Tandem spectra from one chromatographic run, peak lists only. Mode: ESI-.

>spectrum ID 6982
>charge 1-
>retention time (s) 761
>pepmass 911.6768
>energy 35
          mz       Height
     119.113          531
     136.988          686
     138.155          629
     153.166          652
     184.138          748
     189.915          824
     192.950          728
     240.864          770
     253.316          999
     421.673          872

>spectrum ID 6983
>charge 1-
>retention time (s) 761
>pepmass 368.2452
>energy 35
          mz       Height
      75.013          539
     115.081          597
     156.068          532
     168.978          584
     224.077          770
     296.097          862
     324.092          999
     342.399          604

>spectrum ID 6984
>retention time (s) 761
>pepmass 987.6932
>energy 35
          mz       Height
     112.985           45
     687.486           38
     819.585           45
     941.781          999

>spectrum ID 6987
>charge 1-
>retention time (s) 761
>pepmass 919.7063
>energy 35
          mz       Height
     741.604          179
     742.607          299
     743.607          999
     875.703          400

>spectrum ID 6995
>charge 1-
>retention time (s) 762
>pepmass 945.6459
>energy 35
          mz       Height
      98.065          174
      99.904          134
     100.969          133
     102.097          180
     112.985          999
     113.005          156
     121.105          159
     161.880          236
     209.158          223
     303.681          323
     342.270          236
     361.417          226
     436.864          230
     489.445          230
     502.886          300
     589.148          310

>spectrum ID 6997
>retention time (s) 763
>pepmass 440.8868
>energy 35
          mz       Height
      90.025           45
     139.975           41
     146.960          306
     159.027           43
     174.955          999
     185.121           47
     215.782           48
     304.913          825
     389.020           45
     392.078           42

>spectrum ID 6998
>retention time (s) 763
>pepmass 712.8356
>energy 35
          mz       Height
     174.956          567
     230.187          136
     304.915          999
     372.901          270
     440.888          265
     573.998          136
     649.137          177

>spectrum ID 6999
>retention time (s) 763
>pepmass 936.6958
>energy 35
          mz       Height
      95.112          383
     103.099          423
     115.916          524
     185.040          701
     192.120          868
     338.875          898
     389.888          999
     734.645          885

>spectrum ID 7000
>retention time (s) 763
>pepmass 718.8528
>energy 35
          mz       Height
     141.001          186
     164.994          216
     174.956          999
     242.944          304
     310.932          291
     378.919          235
     614.377          205
     645.449          190
     648.135          193

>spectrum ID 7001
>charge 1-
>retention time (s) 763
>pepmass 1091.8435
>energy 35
          mz       Height
     136.825          619
     186.906          999
     204.810          836
     214.799          790
     285.983          871
     349.266          868
     400.286          859
     456.192          921
     551.894          936
     974.485          973

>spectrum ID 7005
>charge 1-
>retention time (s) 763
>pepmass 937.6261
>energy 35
          mz       Height
     105.956           40
     110.129           41
     187.811           69
     222.806           69
     225.068           61
     367.729           74
     457.038           82
     610.739           69
     637.347           68
     760.526           90
     811.244           98
     892.622          999

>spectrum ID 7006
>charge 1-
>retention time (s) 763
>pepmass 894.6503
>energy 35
          mz       Height
     121.156          672
     129.940          833
     146.999          816
     154.870          985
     275.984          884
     313.972          891
     340.229          999
     349.870          985
     454.205          953
     520.602          895
     661.364          930

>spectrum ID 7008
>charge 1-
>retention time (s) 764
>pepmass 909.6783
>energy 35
          mz       Height
      93.910          437
     100.880          491
     106.866          481
     108.879          510
     147.858          741
     261.034          901
     294.994          796
     350.026          806
     742.793          911
     876.729          999

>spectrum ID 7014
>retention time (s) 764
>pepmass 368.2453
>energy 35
          mz       Height
     102.089          449
     103.917          395
     169.159          375
     173.111          335
     175.981          408
     190.782          377
     199.044          514
     224.077          438
     277.096          434
     296.098          600
     311.010          357
     324.091          999

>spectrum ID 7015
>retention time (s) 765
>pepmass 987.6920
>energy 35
          mz       Height
     112.985           56
     322.983           31
     687.487           33
     923.773           54
     941.781          999
     947.022           30

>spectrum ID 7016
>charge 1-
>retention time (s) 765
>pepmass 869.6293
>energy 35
          mz       Height
      97.113          398
     101.983          425
     104.041          418
     219.072          702
     307.044          814
     476.556          818
     481.868          931
     619.517          821
     692.471          999
     812.727          978
     813.855          889

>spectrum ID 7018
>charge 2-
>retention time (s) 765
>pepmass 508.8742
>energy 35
          mz       Height
     173.403          238
     173.412           69
     174.955          519
     285.322           31
     304.912          999
     322.206           41
     372.899          115
     440.887           48
     609.617           37
     791.076           35
     993.437           36

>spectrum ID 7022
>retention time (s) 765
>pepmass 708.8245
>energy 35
          mz       Height
     164.927          999
     173.148          377
     174.956          743
     271.961          388
     368.890          784
     460.049          391
     609.744          435

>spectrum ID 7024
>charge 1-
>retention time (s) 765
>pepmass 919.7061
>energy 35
          mz       Height
     610.509           39
     741.604          200
     742.607          999
     874.703          358

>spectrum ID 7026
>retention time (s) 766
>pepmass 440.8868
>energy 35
          mz       Height
      68.044           48
      97.999           42
     146.960          329
     174.955          999
     304.913          896
     358.332           47

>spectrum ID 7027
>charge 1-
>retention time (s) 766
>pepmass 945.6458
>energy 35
          mz       Height
     112.985          999
     147.105          360
     150.081          346
     152.901          490
     607.877          549
     665.094          490

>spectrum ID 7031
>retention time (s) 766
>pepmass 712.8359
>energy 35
          mz       Height
     174.956          630
     242.798          127
     304.914          999
     316.122          120
     372.901          184
     440.891          319

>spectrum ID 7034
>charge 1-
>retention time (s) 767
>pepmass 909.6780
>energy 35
          mz       Height
     115.922          461
     131.017          495
     161.180          578
     258.321          695
     293.131          785
     306.371          794
     337.114          797
     346.403          777
     459.033          803
     535.244          798
     752.483          999

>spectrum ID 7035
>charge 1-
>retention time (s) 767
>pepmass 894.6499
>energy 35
          mz       Height
     114.053          490
     114.978          538
     145.125          589
     163.122          668
     232.733          768
     316.814          915
     340.306          760
     346.776          999
     392.746          807
     403.360          880
     403.826          937
     545.156          778

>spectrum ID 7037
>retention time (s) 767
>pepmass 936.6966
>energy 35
          mz       Height
     129.174          641
     146.858          706
     150.053          591
     151.065          674
     246.185          716
     292.884          822
     474.252          999
     609.159          827
     701.758          932
     719.135          833
     809.867          888

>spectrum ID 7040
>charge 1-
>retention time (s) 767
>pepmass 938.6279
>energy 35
          mz       Height
      95.117           53
     103.917           55
     112.938           71
     284.189           97
     326.343           95
     545.499          110
     597.558          105
     624.641          111
     649.233          111
     860.493          123
     876.584          125
     892.623          999

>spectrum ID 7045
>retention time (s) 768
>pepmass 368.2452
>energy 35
          mz       Height
      76.887          220
     103.039          241
     199.044          292
     224.077          410
     238.786          248
     296.097          325
     324.092          999
     354.824          234

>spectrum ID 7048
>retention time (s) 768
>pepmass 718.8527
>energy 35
          mz       Height
      98.081          135
     113.874          153
     174.956          999
     242.944          461
     272.022          145
     300.954          165
     304.916          142
     310.931          242
     378.919          421
     514.903          155
     532.065          163
     607.717          161

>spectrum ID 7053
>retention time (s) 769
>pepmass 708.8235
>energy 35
          mz       Height
      89.946          279
     164.927          830
     174.956          999
     232.915          615
     268.920          379

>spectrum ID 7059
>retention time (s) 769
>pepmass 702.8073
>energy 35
          mz       Height
      84.958          474
      94.963          461
     139.985          451
     164.927          607
     174.956          628
     176.964          416
     240.770          475
     294.885          999
     304.913          950
     372.902          493
     500.320          458
     669.701          630

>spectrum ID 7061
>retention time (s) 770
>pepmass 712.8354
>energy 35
          mz       Height
     174.956          752
     192.919          149
     304.915          999
     372.901          333
     440.890          293

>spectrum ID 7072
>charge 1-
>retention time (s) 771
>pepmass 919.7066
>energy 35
          mz       Height
     741.605          196
     742.608          999
     874.703          384

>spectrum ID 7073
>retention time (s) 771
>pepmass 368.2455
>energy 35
          mz       Height
     132.903          320
     224.077          476
     294.853          288
     296.096          342
     324.092          999

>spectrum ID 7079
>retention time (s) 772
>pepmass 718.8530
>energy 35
          mz       Height
     119.958          296
     156.018          296
     168.105          274
     174.956          999
     242.943          339
     378.918          538
     528.175          350

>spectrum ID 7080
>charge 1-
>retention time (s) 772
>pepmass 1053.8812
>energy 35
          mz       Height
     106.055           59
     117.105           56
     125.131           63
     143.883           72
     182.105           90
     434.454           96
     681.379           91
     894.892          105
     996.805          105
    1022.960          107
    1053.880          999

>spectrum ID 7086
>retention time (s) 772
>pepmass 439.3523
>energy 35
          mz       Height
      71.058          158
      81.077          165
     166.924          999
     174.955          381
     183.111          178
     219.192          158
     234.911          269
     240.991          156
     360.990          183

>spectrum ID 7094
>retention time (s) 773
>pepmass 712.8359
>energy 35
          mz       Height
     174.956          565
     204.077          131
     229.827          121
     235.768          126
     295.711          152
     304.915          999
     372.900          211
     440.890          241
     521.445          155

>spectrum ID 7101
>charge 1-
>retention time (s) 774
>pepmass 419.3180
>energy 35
          mz       Height
      89.024          788
     148.949          867
     299.755          433
     335.089          426
     357.282          999

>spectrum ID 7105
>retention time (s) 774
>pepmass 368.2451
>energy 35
          mz       Height
      86.930          249
     186.028          300
     194.898          260
     199.045          320
     202.857          272
     224.076          307
     224.901          297
     296.096          356
     301.928          291
     324.092          999
     352.315          251
     353.276          280

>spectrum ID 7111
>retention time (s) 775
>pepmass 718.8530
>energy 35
          mz       Height
      84.080          127
      93.984          138
     174.956          999
     242.944          425
     310.931          356
     376.349          177
     378.920          380
     475.874          165

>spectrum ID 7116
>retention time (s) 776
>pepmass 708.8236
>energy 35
          mz       Height
     114.911          348
     125.988          356
     141.024          305
     142.933          346
     164.927          999
     174.956          613
     242.944          477
     368.889          842

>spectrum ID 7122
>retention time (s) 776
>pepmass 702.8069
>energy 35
          mz       Height
      84.088          519
     157.011          563
     164.928          576
     174.173          493
     191.012          525
     281.328          580
     293.727          517
     294.885          999
     304.914          991
     314.246          549
     405.817          509
     415.326          515
     480.754          603
     638.280          574

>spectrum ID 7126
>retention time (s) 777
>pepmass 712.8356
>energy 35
          mz       Height
     174.957          515
     304.914          999
     372.902          283
     403.845          137
     440.890          230
     472.867          109
     559.776          115

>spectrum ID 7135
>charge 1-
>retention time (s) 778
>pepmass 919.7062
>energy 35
          mz       Height
     741.603          129
     742.606          278
     743.606          999
     875.703          421

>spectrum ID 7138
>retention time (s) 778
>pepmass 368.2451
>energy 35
          mz       Height
      63.965          499
     154.940          495
     178.056          497
     207.241          522
     224.077          949
     268.066          565
     296.097          974
     324.091          999

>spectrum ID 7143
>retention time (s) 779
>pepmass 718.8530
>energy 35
          mz       Height
      91.088          126
     113.073          139
     153.888          138
     154.068          141
     173.824          126
     174.956          999
     242.944          407
     247.125          134
     310.931          300
     314.054          145
     378.918          253
     379.108          161
     412.058          147
     649.378          165
     672.361          245

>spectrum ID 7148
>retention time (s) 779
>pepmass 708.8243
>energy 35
          mz       Height
     138.864          232
     164.927          508
     174.957          999
     196.975          220
     232.914          339
     245.942          238
     257.266          259
     268.939          242
     307.016          259
     310.028          223
     327.111          249
     368.889          476
     421.227          239

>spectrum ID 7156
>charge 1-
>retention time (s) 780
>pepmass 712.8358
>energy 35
          mz       Height
     103.870          110
     174.956          609
     224.771           99
     248.794          114
     304.915          999
     372.902          245
     394.708          117
     440.889          222
     579.151          127

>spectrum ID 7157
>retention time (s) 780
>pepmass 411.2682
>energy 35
          mz       Height
      68.012          351
      69.029          364
      78.918          999
      87.900          401
     157.938          381
     170.979          406
     224.999          388
     229.938          537
     359.784          459

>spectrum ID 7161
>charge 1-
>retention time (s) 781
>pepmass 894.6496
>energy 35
          mz       Height
     114.852          612
     125.025          588
     233.789          815
     501.084          877
     509.501          880
     528.275          866
     570.548          999
     623.531          959
     815.841          839

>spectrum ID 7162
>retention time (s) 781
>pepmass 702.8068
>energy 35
          mz       Height
     101.858          255
     103.857          264
     164.927          501
     174.956          418
     191.851          345
     251.298          326
     284.080          313
     294.886          793
     304.914          999
     381.408          265
     435.733          293

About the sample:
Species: Homo sapiens
Acquired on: Obitrap ID-X Tribrid
Study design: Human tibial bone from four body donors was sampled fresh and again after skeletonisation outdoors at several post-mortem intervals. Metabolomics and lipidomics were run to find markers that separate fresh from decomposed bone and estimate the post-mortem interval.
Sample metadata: clinical group: deceased body donor; method: HILIC, negative ESI, metabolomics; material: tibial bone; decomposition stage: Skeletonised; time: 790 days post-mortem
Study: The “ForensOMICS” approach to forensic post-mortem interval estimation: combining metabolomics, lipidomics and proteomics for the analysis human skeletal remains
